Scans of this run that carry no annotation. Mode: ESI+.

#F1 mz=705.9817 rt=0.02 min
602.0261:26 603.0173:6 622.0336:5 644.0147:100 645.0143:6 685.9717:10 705.9775:35

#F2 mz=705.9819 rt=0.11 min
602.0272:16 603.0249:5 644.0098:100 645.0114:20 705.9788:36

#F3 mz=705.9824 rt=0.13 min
582.0130:8 602.0266:17 622.0367:4 644.0099:100 645.0128:12 646.0199:4 685.9809:4 705.9790:25

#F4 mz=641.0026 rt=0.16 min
134.9996:22 602.0302:100 603.0254:32

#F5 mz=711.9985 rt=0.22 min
227.1115:7 228.1155:8 241.1299:87 242.1325:19 249.0955:18 263.1106:10 271.0785:30 285.0930:100 286.0943:9 287.0510:15 301.0676:41 302.0700:6 317.0404:11 327.1006:5 357.1160:10 411.1514:6 425.1636:7 433.1270:4 447.1423:7 448.1409:4 463.1193:7 533.1829:17 534.1908:6 541.1792:5 547.1962:71 548.1993:18 549.1517:11 549.2010:4 563.1705:21 564.1741:5 565.1645:4 579.1368:4 589.2022:8 619.2200:11 709.2507:17 710.2565:7

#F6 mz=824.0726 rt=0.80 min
135.0032:14 203.0527:100 204.0558:8 205.0678:8 622.0285:5 644.0095:52 645.0132:7

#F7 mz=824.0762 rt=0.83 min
203.0527:100 204.0553:12 365.1122:4 622.0294:9 623.0335:3 644.0134:27 645.0024:5

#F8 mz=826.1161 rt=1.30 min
146.0602:4 188.0705:42 189.0733:6 203.0525:24 203.1393:9 205.0956:14 540.0112:3 622.0283:100 623.0313:14 644.0018:7

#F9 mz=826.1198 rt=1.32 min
135.0006:3 146.0592:4 188.0707:41 189.0727:5 203.0523:26 203.1394:5 205.0961:15 622.0291:100 623.0303:16 644.0101:9

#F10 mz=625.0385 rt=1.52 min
477.9890:4 540.0060:11 558.0168:4 622.0288:100 623.0313:17

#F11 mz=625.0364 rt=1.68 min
477.9894:4 540.0060:11 558.0171:4 622.0289:100 623.0322:16

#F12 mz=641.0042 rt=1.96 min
602.0214:100

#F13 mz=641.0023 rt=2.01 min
135.0033:47 228.9846:52 602.0286:100 622.0297:94

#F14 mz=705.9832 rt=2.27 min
84.9585:4 135.0007:8 582.0201:8 602.0207:22 622.0307:15 644.0058:100 645.0120:15 685.9764:9 705.9836:33

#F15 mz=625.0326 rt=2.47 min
477.9895:5 540.0061:11 558.0167:4 622.0291:100 623.0316:18

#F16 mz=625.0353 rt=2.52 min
477.9888:4 540.0063:11 558.0155:4 622.0286:100 623.0313:18

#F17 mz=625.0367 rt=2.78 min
477.9890:5 540.0068:11 558.0169:4 622.0288:100 623.0323:18

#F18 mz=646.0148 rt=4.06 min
70.0661:5 136.0748:10 213.1261:5 622.0348:4 630.8352:6 644.0129:100 646.0186:4

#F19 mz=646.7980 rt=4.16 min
104.1056:7 127.0380:5 184.0737:11 457.2063:27 457.7042:20 458.2076:12 512.2486:5 512.7469:11 526.7602:32 527.2600:23 527.7535:7 528.2583:6 535.7611:100 536.2657:47 536.7675:12 537.7615:6 556.7601:11 557.2708:13 565.7703:12 566.2701:12 566.7530:5 589.2332:6 592.3892:9 598.7808:6 616.7871:59 617.2889:35 617.7889:10 644.0077:57 646.7968:30

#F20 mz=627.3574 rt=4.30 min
86.0965:3 104.1076:3 184.0711:10 395.9695:4 413.9783:4 457.9877:4 478.0000:3 542.0161:10 560.0181:6 590.3128:3 622.0274:5 624.0327:100 625.0311:20 627.3553:13

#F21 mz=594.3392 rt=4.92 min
104.1058:16 125.0001:5 184.0730:100 185.0778:8 198.0566:4 305.1344:4 574.3148:11 575.3106:4 576.3211:7 592.3246:14 594.3424:6

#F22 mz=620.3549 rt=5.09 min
184.0733:3 269.9366:4 274.9321:4 287.9484:4 289.9425:6 290.9257:4 291.9398:4 311.9493:3 329.9574:3 331.9534:10 333.9494:4 349.9644:3 351.9610:9 353.9568:5 373.9644:4 393.9710:21 395.9648:4 413.9771:15 415.9716:13 455.9876:20 457.9829:6 475.9941:20 477.9899:36 478.9901:4 540.0048:100 541.0086:11 558.0166:30 559.0193:3

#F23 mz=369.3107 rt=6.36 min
135.0036:4 137.0956:4 184.0745:4 271.9310:3 277.2652:23 291.2804:56 292.2815:16 305.2978:9 307.2759:4 321.2903:28 322.2917:4 333.2916:32 334.2883:6 351.3014:42 352.2757:3 352.3063:11 369.3109:100

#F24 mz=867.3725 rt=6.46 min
129.0835:4 135.0017:3 249.1785:3 437.1962:6 453.1098:3 453.1681:100 454.1714:26 455.1712:11

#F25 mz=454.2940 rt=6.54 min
184.0730:19 282.2794:100 283.2827:22 284.2869:4 311.2559:16 312.2596:5 391.3341:6

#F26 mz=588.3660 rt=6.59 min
104.1076:12 184.0728:100 185.0762:6 473.1983:6 478.1761:5 558.0156:10 570.3620:13

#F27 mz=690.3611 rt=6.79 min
93.0702:4 105.0713:4 107.0846:3 119.0878:3 140.0703:4 152.0716:4 170.0795:4 184.0729:9 188.0915:23 206.1015:8 220.0364:14 250.0466:4 268.0588:4 294.0701:3 385.2747:17 386.2806:4 387.2896:100 388.2930:30 389.2935:6 586.2928:6 604.3060:12 605.3126:4 606.3144:3

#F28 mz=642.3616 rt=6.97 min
188.0910:5 220.0353:13 268.0586:4 339.2892:100 340.2928:22 341.2940:3 558.3186:3

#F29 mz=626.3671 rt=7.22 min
122.0601:6 184.0725:7 188.0908:11 220.0371:5 276.0657:4 541.0080:10 542.3247:13 543.3282:6 559.0214:4 622.0305:5 623.0318:100 624.0328:28

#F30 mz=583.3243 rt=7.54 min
95.0842:4 98.9835:10 109.1009:5 135.0036:3 146.9798:4 155.0100:100 156.0118:3 184.0728:31 267.2706:7 268.2715:3 313.2782:8 314.2779:3 317.0636:9 341.3063:41 342.3052:19 403.2870:3 526.2903:7 527.2708:8 528.2759:4 529.2920:3

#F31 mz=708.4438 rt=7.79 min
184.0727:100 185.0771:7 283.0205:19 341.3028:7 425.3262:4 447.3061:5 448.3188:4 706.4598:3 708.4376:4

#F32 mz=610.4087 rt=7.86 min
184.0732:100 185.0757:6 341.3035:3 425.3242:20 426.3307:10

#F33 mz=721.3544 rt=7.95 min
83.0889:4 135.0032:7 137.0593:4 184.0724:100 203.0530:4 283.0209:83 284.0249:5 341.3044:16 439.3420:20 440.3482:7 443.2570:6 461.3248:56 462.3261:30 463.3264:4 479.3266:5 537.3788:5 539.3920:6 721.3560:55

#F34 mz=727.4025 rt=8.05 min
109.0984:4 155.0092:9 184.0731:48 184.1079:3 185.0752:5 267.2692:8 335.0757:3 341.3064:100 342.3076:23 449.3616:58 450.3660:25 667.3672:4 725.4579:3

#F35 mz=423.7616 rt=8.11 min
86.0968:26 121.0665:8 124.9991:29 151.0889:6 163.0156:54 166.0612:8 167.0409:6 181.0311:6 184.0733:67 211.0638:25 211.1022:6 225.0840:7 229.0741:26 247.0835:31 251.0931:41 252.0965:11 255.0886:8 259.1194:15 269.1053:28 270.1116:8 287.1172:25 307.3082:9 315.1663:9 331.2156:15 333.1737:47 334.1862:8 351.1844:62 352.1881:16 369.1935:100 370.2017:14 387.2034:43 388.2016:16 391.2035:6 419.2536:31 421.3813:77 422.2609:6

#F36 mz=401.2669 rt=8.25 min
184.0723:12 266.2841:7 283.2670:4 284.2957:15 296.2907:9 310.3109:6 311.2985:28 335.3521:6 352.3580:100 353.3614:79 354.3677:13 398.3598:5 399.2233:7 399.3070:6

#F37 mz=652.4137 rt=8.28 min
125.0951:6 146.9825:5 171.1005:4 184.0729:100 185.0771:11 200.9493:3 201.1111:4 341.3099:6 347.1982:3 467.3740:29 468.3769:15 473.3608:5 511.4008:15 512.4069:4 597.3504:7 649.4518:4 650.4398:5

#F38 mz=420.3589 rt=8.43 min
109.1006:3 114.0646:14 135.1158:4 184.0730:13 247.0816:3 317.2948:6 321.1450:3 360.3376:5 388.3313:100 389.3358:35 390.3413:10 420.3579:22

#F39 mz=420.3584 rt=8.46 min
81.0706:5 114.0646:15 125.0000:5 140.0830:4 152.0801:4 184.0724:10 278.2835:4 321.1436:3 360.3320:8 388.3339:100 389.3366:39 390.3395:5 420.3579:27

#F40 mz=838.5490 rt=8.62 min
184.0730:100 185.0766:7 277.2162:3 341.3050:5 535.4365:17 536.4402:6 617.5122:11 618.5105:3 635.5228:8 655.4888:4 661.4965:5 777.4723:3 778.6154:3 779.4812:6 785.4877:4 836.5410:3

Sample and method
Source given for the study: food metagenome
Instrument: maXis
Study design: Untargeted metabolomics of food samples from a human diet study, extracted with ethanol and analysed by LC-MS on a QTOF instrument.
Preparation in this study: Ethanol extraction; C18 reversed-phase UPLC with Bruker maXis Impact QTOF mass spectrometry.
Material: food
Method: C18 RP-UPLC, Bruker maXis Impact QTOF
Extract: ethanol
Dataset: ONR - Human Diet - QTOF
Keywords: food
Repository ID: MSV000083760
